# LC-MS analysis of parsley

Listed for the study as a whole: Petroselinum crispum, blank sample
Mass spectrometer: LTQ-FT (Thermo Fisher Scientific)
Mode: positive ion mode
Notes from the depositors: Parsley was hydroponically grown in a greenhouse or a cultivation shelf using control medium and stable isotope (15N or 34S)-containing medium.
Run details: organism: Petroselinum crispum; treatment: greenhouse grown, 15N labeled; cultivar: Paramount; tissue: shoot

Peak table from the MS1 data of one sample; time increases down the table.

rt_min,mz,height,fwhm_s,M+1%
73.36,480.4774,2.4e4,10,-
73.39,694.4002,2.9e4,18,65
73.39,690.6795,2.7e4,8,-
73.42,526.2239,4.7e4,18,-
73.42,650.0359,4.5e4,24,-
73.42,613.9276,3.9e4,12,-
73.42,1105.0479,3.4e4,8,-
73.42,690.6653,3.3e4,12,-
73.42,736.7022,3.2e4,9,-
73.42,552.5334,2.9e4,9,-
73.46,581.6163,5.2e4,12,-
73.46,480.4688,3.0e4,6,-
73.46,266.2324,2.5e4,14,-
73.46,252.5816,2.5e4,12,-
73.49,526.2129,3.2e4,16,-
73.49,581.6052,2.9e4,24,-
73.52,253.0803,4.2e4,16,-
73.52,183.0859,2.8e4,20,-
73.52,480.4552,2.6e4,14,-
73.56,581.5931,4.5e4,14,-
73.56,526.2046,4.5e4,12,-
73.56,650.0130,4.4e4,12,-
73.56,1381.2303,3.7e4,14,-
73.56,690.6374,3.6e4,12,-
73.56,613.9022,3.5e4,12,-
73.56,736.6773,3.4e4,12,-
73.56,812.4839,3.2e4,16,49
73.56,581.5825,3.1e4,26,-
73.56,1105.0024,3.0e4,14,-
73.59,581.5715,4.9e4,10,-
73.59,253.0796,4.5e4,24,-
73.59,649.9892,4.2e4,8,-
73.59,480.4301,3.3e4,10,-
73.59,690.6116,2.7e4,10,-
73.59,552.4947,2.5e4,10,-
73.63,126.5436,6.5e4,10,-
73.63,513.2529,3.2e4,20,31
73.63,480.4489,3.2e4,12,-
73.63,183.0860,3.0e4,18,-
73.63,552.5137,2.5e4,14,-
73.69,477.2739,3.7e4,18,24
73.69,526.1958,2.7e4,22,-
73.76,183.0859,2.8e4,23,10
73.79,581.6046,2.4e4,8,-
73.82,768.4586,6.3e4,20,36
74.11,724.4320,1.2e5,19,30
74.14,277.1797,2.4e4,23,17
74.31,521.3416,2.4e4,16,39
74.85,477.2739,1.0e5,17,23
74.98,651.1552,1.1e5,9,28
75.02,557.3169,2.8e4,19,26
75.30,519.3210,5.9e4,21,28
75.41,143.5459,3.9e4,6,-
75.41,513.2908,3.5e4,22,25
75.44,581.6096,3.1e4,19,-
75.51,526.2232,3.1e4,11,-
75.51,650.0349,3.0e4,17,-
75.51,334.1283,2.4e4,17,24
75.62,287.0831,8.5e4,7,30
75.62,581.6336,4.8e4,17,-
75.62,650.0590,4.7e4,15,-
75.62,613.9458,4.0e4,15,-
75.62,690.6867,3.7e4,17,-
75.62,736.7307,3.5e4,15,-
75.62,480.4813,3.2e4,17,-
75.62,552.5510,3.0e4,15,-
75.66,600.1351,1.2e5,22,28
75.66,592.1488,6.2e4,26,78
75.66,203.0337,2.5e4,24,-
75.69,477.6061,8.9e4,22,17
75.69,328.1178,5.0e4,19,17
75.69,526.2463,4.0e4,10,-
75.69,581.6444,3.3e4,17,-
75.69,526.2533,3.2e4,19,-
75.69,552.5588,3.0e4,10,-
75.69,480.4870,2.9e4,12,-
75.69,650.0743,2.5e4,15,-
75.73,735.1908,9.2e4,20,89
75.73,526.2279,4.0e4,23,-
75.73,480.4695,2.9e4,30,-
75.73,622.6338,2.8e4,20,78
75.73,144.0474,2.6e4,19,-
75.76,600.6369,7.6e4,22,43
75.76,469.2647,4.1e4,21,-
75.76,509.2571,3.9e4,17,-
75.76,144.0472,3.1e4,22,-
75.76,505.2995,2.6e4,15,52
75.76,681.3245,2.5e4,46,48
75.76,608.3509,2.5e4,39,-
75.79,660.3952,1.0e5,46,41
75.79,590.2020,8.2e4,22,42
75.79,581.6244,5.8e4,24,-
75.79,517.1856,4.9e4,17,-
75.79,525.2312,4.8e4,17,-
75.79,526.2372,4.6e4,28,-
75.79,650.0482,4.5e4,24,-
75.79,613.9355,4.2e4,24,-
75.79,480.4757,3.9e4,20,-
75.79,736.7172,3.8e4,23,-
75.79,478.1079,3.7e4,22,39
75.79,690.6757,3.5e4,19,-
75.79,552.5434,3.5e4,20,-
75.79,1381.3073,3.4e4,21,-
75.79,665.3507,3.3e4,42,44
75.79,1105.0603,3.1e4,21,-
75.79,878.2332,2.5e4,19,87
75.79,469.6199,2.4e4,30,-
75.79,442.0387,2.4e4,28,-
75.82,535.1961,1.2e5,17,35
75.82,221.1666,6.8e4,11,15
75.82,253.0858,4.3e4,41,-
75.85,143.5467,1.1e5,9,-
75.85,183.0862,3.3e4,171,-
75.85,625.3580,2.9e4,52,38
75.87,581.6156,2.8e4,11,-
75.87,650.0410,2.7e4,13,-
75.90,581.5852,3.2e4,9,-
75.90,526.1999,2.8e4,15,-
75.90,650.0047,2.8e4,15,-
75.94,607.3476,5.7e4,54,-
75.94,526.2130,3.6e4,17,-
75.94,581.6018,3.5e4,19,-
75.94,650.0231,3.1e4,19,-
75.94,613.9127,2.7e4,13,-
75.94,690.6495,2.4e4,9,-
75.94,480.4578,2.4e4,19,-
76.24,425.2384,3.7e4,20,24
76.28,696.4161,8.1e4,16,35
76.28,679.3896,4.8e4,16,34
76.40,581.6010,2.5e4,17,-
76.47,650.0647,2.6e4,11,-
76.50,581.6344,3.3e4,8,-
76.50,526.2412,3.0e4,8,-
76.50,613.9464,2.5e4,11,-
76.53,183.0862,3.2e4,58,-
76.53,220.1695,2.5e4,21,16
76.56,110.5831,3.1e4,21,-
76.56,526.2313,3.0e4,12,-
76.56,262.1930,2.7e4,23,15
76.60,581.6129,3.3e4,6,-
76.60,526.2232,3.1e4,14,-
76.60,650.0352,2.7e4,12,-
76.70,581.5985,2.4e4,16,-
76.70,381.2121,2.4e4,22,-
76.87,253.0858,3.2e4,50,-
76.90,183.0861,3.1e4,26,-
76.96,183.0862,3.0e4,16,-
77.06,187.1820,3.7e4,16,12
77.21,489.2844,4.5e4,29,36
77.26,372.2230,4.3e4,22,17
77.30,183.0863,3.4e4,17,-
77.30,355.1964,2.5e4,20,15
77.38,1114.2857,1.0e5,20,151
77.38,1114.0363,6.3e4,20,-
77.38,1113.7861,3.2e4,20,-
77.46,599.4093,8.3e4,19,45
77.58,183.0865,3.1e4,15,8
77.72,253.0858,2.5e4,29,-
77.75,209.1168,3.4e4,10,-
77.81,275.1901,9.5e4,20,21
77.84,506.3320,6.5e4,18,28
77.88,471.2948,2.7e4,18,-
77.91,194.0929,3.9e4,14,-
77.91,210.1200,2.6e4,16,-
78.01,194.0938,9.4e4,12,20
78.01,581.6300,2.4e4,14,-
78.04,581.5910,4.5e4,14,-
78.04,526.2030,4.2e4,14,-
78.04,650.0123,3.7e4,20,-
78.04,613.9014,3.1e4,18,-
78.04,480.4504,3.0e4,8,-
78.04,736.6766,2.8e4,26,-
78.08,690.6360,2.9e4,24,-
78.08,552.5176,2.6e4,14,-
78.11,526.2118,3.6e4,22,-
78.15,194.0930,1.1e5,26,17
78.15,613.9114,2.6e4,16,-
78.21,104.5584,2.4e4,20,-
78.25,650.0251,3.4e4,16,-
78.25,581.6084,3.0e4,22,-
78.32,526.1833,2.8e4,16,-
78.32,581.5692,2.8e4,10,-
78.35,526.2014,2.6e4,9,-
78.75,381.2035,5.6e4,21,25
78.75,739.4181,4.9e4,17,46
78.75,179.6106,2.5e4,13,11
78.78,397.1775,3.0e4,19,23
78.82,357.2059,3.5e4,31,26
79.38,331.2841,2.9e4,13,20
79.42,637.3794,5.5e4,19,33
79.42,493.3370,2.6e4,21,25
80.03,183.0863,3.5e4,132,-
80.35,236.1855,4.8e4,13,9
80.45,469.3571,6.8e4,19,31
81.02,497.3107,1.0e5,19,27
81.02,515.3212,3.7e4,21,28
81.05,353.2684,7.1e4,13,24
81.09,327.2317,4.3e4,13,22
81.19,432.2262,3.7e4,19,15
81.26,672.4162,3.6e4,21,36
81.33,476.2523,1.2e5,22,15
81.33,201.1979,2.5e4,9,17
81.77,183.0863,3.2e4,89,9
81.88,260.6679,4.9e4,11,16
81.88,521.3253,4.7e4,27,35
81.91,1041.6674,4.5e4,15,44
81.91,520.3401,4.1e4,25,36
81.91,173.7816,3.9e4,21,19
82.18,204.1019,4.4e4,12,18
82.21,193.0852,3.0e4,17,18
82.21,327.2712,2.8e4,16,23
82.28,517.1855,9.3e4,19,30
82.28,782.5695,8.3e4,63,47
82.28,204.1019,4.6e4,11,18
82.28,193.0859,4.3e4,17,13
82.28,487.2971,3.5e4,31,35
82.28,728.2698,2.8e4,23,50
82.39,785.4267,8.9e4,42,42
82.46,193.0860,2.8e4,19,-
82.46,327.2712,2.7e4,42,-
82.49,247.1823,4.1e4,21,16
82.99,271.0965,5.0e4,25,18
82.99,216.6288,2.9e4,21,17
83.03,455.2405,6.0e4,29,26
83.03,471.2145,5.3e4,27,29
83.03,882.5368,3.3e4,21,51
83.06,433.2507,2.6e4,25,32
83.09,186.6183,5.8e4,10,-
83.09,183.0860,3.3e4,179,-
83.16,422.2539,3.7e4,20,-
83.16,581.6552,2.5e4,20,-
83.16,650.0721,2.4e4,30,-
83.19,186.6185,7.9e4,14,14
83.19,223.0965,4.0e4,10,-
83.19,427.2091,3.6e4,22,-
83.19,186.6201,3.3e4,14,15
83.19,118.4102,2.5e4,16,-
83.22,767.4499,1.3e5,20,46
83.22,745.4684,9.0e4,16,50
83.22,411.1933,7.9e4,22,25
83.22,762.4944,5.9e4,18,53
83.22,387.2166,5.8e4,24,24
83.22,124.4138,5.2e4,10,12
83.22,177.6131,3.7e4,12,13
83.22,404.2797,2.8e4,18,-
83.22,443.1832,2.5e4,20,23
83.26,887.5419,3.4e4,18,44
83.26,289.2059,2.7e4,14,-
83.29,581.6373,2.8e4,16,-
83.32,393.2038,3.0e4,26,30
83.32,526.2426,2.7e4,22,-
83.32,650.0605,2.6e4,20,-
83.36,827.5203,1.0e5,16,42
83.36,227.6444,3.0e4,13,-
83.36,581.6468,2.9e4,28,-
83.36,526.2566,2.7e4,10,-
83.36,650.0806,2.5e4,26,-
83.43,454.2929,2.7e4,21,34
83.46,909.5734,6.8e4,19,47
83.50,535.1963,4.3e4,19,27
83.50,227.6449,3.0e4,17,-
83.53,552.2230,3.1e4,19,33
83.85,433.2583,9.3e4,28,25
83.88,450.2848,1.3e5,28,27
83.92,471.2142,2.8e4,28,26
84.17,213.1485,2.4e4,20,-
84.35,357.2424,2.8e4,19,24
84.61,544.2179,4.0e4,26,30
84.61,171.6131,2.3e4,13,14
84.64,714.4422,9.5e4,19,39
84.64,517.3524,2.4e4,19,39
84.68,679.4052,2.9e4,19,38
84.71,651.1554,1.2e5,11,32
85.25,651.1554,9.6e4,15,28
85.33,183.0864,3.3e4,225,-
85.69,481.3055,3.6e4,41,-
85.91,746.4686,2.5e4,28,44
86.02,207.1016,4.4e4,11,13
86.15,534.3634,7.6e4,23,25
86.39,150.5533,2.5e4,15,-
86.43,618.2332,6.1e4,19,40
86.46,318.1335,4.4e4,23,16
86.46,233.0445,4.0e4,21,18
86.46,601.2071,2.6e4,17,41
86.46,150.5534,2.5e4,12,13
86.71,523.2799,3.1e4,45,29
86.74,248.6678,3.2e4,8,17
86.85,165.7813,3.8e4,13,19
86.88,497.3265,4.4e4,33,28
86.92,651.1557,1.1e5,8,31
86.92,496.3399,4.4e4,28,31
86.92,248.6679,4.3e4,22,-
87.02,993.6671,6.0e4,26,47
87.14,203.0335,3.5e4,10,-
87.18,622.3468,3.7e4,20,20
87.35,203.0337,1.2e5,19,8
87.35,135.5481,8.4e4,15,-
87.39,541.1857,7.3e4,21,30
87.39,271.0927,4.7e4,23,12
87.39,526.2379,2.3e4,22,-
87.42,203.0339,1.2e5,14,-
87.42,581.6229,2.7e4,18,-
87.42,695.2036,2.5e4,19,73
87.46,135.5482,9.1e4,14,-
87.46,135.5488,3.1e4,16,-
87.46,526.2310,2.4e4,18,-
87.59,284.2008,3.8e4,22,23
87.69,183.0859,2.8e4,72,-
87.72,523.3525,5.4e4,29,26
87.76,578.3207,8.4e4,19,17
87.76,547.3163,2.6e4,24,-
87.90,183.0862,2.7e4,63,-
88.37,357.2423,7.0e4,20,22
88.45,436.2330,3.4e4,20,21
88.63,327.2713,2.4e4,31,22
88.67,183.0863,2.7e4,22,-
88.81,183.0860,2.7e4,108,-
88.85,327.2713,2.4e4,11,6
89.11,490.2681,1.1e5,20,14
89.29,277.1433,1.2e5,22,13
89.29,658.4163,4.1e4,24,34
89.40,548.3104,2.7e4,20,16
89.51,327.2713,2.5e4,51,-
89.74,523.3525,7.8e4,42,-
89.88,446.2420,5.3e4,22,18
90.14,504.2842,3.1e4,20,20
90.14,327.2713,2.3e4,31,-
90.18,183.0863,2.5e4,75,10
90.72,183.0864,2.5e4,112,-
90.76,353.2515,3.5e4,13,13
90.80,357.2035,3.1e4,24,21
90.87,235.1693,5.5e4,24,13
90.87,373.1775,4.5e4,24,22
91.12,726.4424,9.5e4,20,37
91.66,618.4281,5.6e4,25,41
91.66,601.4255,3.1e4,21,43
91.66,327.2714,2.5e4,131,-
91.85,853.4948,3.9e4,50,49
92.45,684.4322,5.1e4,20,41
93.41,751.3859,3.4e4,22,37
93.52,327.2714,2.4e4,18,-
93.82,398.1963,3.7e4,22,24
94.00,618.4287,4.3e4,20,42
94.15,635.4312,3.4e4,53,44
94.15,730.4745,3.0e4,31,44
94.15,327.2714,2.4e4,37,-
94.22,617.4205,2.8e4,57,-
94.40,468.2383,3.0e4,24,29
94.44,279.1592,3.8e4,24,18
94.51,351.1591,2.7e4,18,26
94.66,421.2012,4.3e4,29,29
95.03,651.1569,7.8e4,9,26
95.06,232.8207,3.5e4,20,33
95.17,716.4591,2.7e4,46,44
95.21,232.8207,3.9e4,22,29
95.21,704.4073,3.3e4,48,23
95.24,698.4257,4.5e4,46,41
95.24,349.2232,4.1e4,39,26
95.24,1378.8672,2.8e4,28,76
95.28,719.3778,1.1e5,48,41
95.32,501.3580,1.1e5,33,29
95.32,703.4038,9.0e4,48,-
95.65,287.0915,2.4e4,37,-
95.83,693.4216,8.7e4,22,37
95.83,731.3778,3.4e4,22,41
95.83,531.3686,2.6e4,20,39
95.87,675.4112,2.6e4,18,33
95.90,353.2112,8.0e4,22,21
95.90,409.1777,5.5e4,22,21
95.90,763.4189,3.6e4,20,55
95.98,618.4291,3.0e4,24,40
96.76,698.4481,8.9e4,36,-
97.20,754.4746,3.2e4,36,36
97.20,826.4846,2.5e4,20,41
97.35,327.2715,2.4e4,99,-
97.54,782.4579,1.1e5,20,34
97.57,473.3629,3.6e4,24,36
97.68,864.5272,4.6e4,18,50
97.76,745.0947,2.7e4,11,31
97.87,796.5218,2.6e4,22,57
97.90,721.4051,2.8e4,24,36
97.94,759.3611,3.8e4,20,31
98.27,745.0949,4.0e4,15,-
98.27,694.3825,2.7e4,22,30
98.31,715.3349,5.9e4,20,31
98.31,600.4185,3.3e4,24,49
98.34,677.3790,4.4e4,24,26
98.38,796.5224,3.0e4,17,43
98.38,864.5275,2.8e4,24,52
98.48,409.2740,2.4e4,26,32
98.63,633.3529,5.3e4,21,23
98.63,650.3598,3.4e4,21,25
98.66,671.3086,6.1e4,19,23
98.95,589.3265,5.7e4,21,18
98.98,202.1212,3.8e4,19,20
98.98,303.1760,2.9e4,17,21
99.02,627.2827,8.6e4,21,18
99.02,611.3086,3.7e4,24,21
99.09,617.4210,1.3e5,34,36
99.27,651.1569,1.3e5,29,29
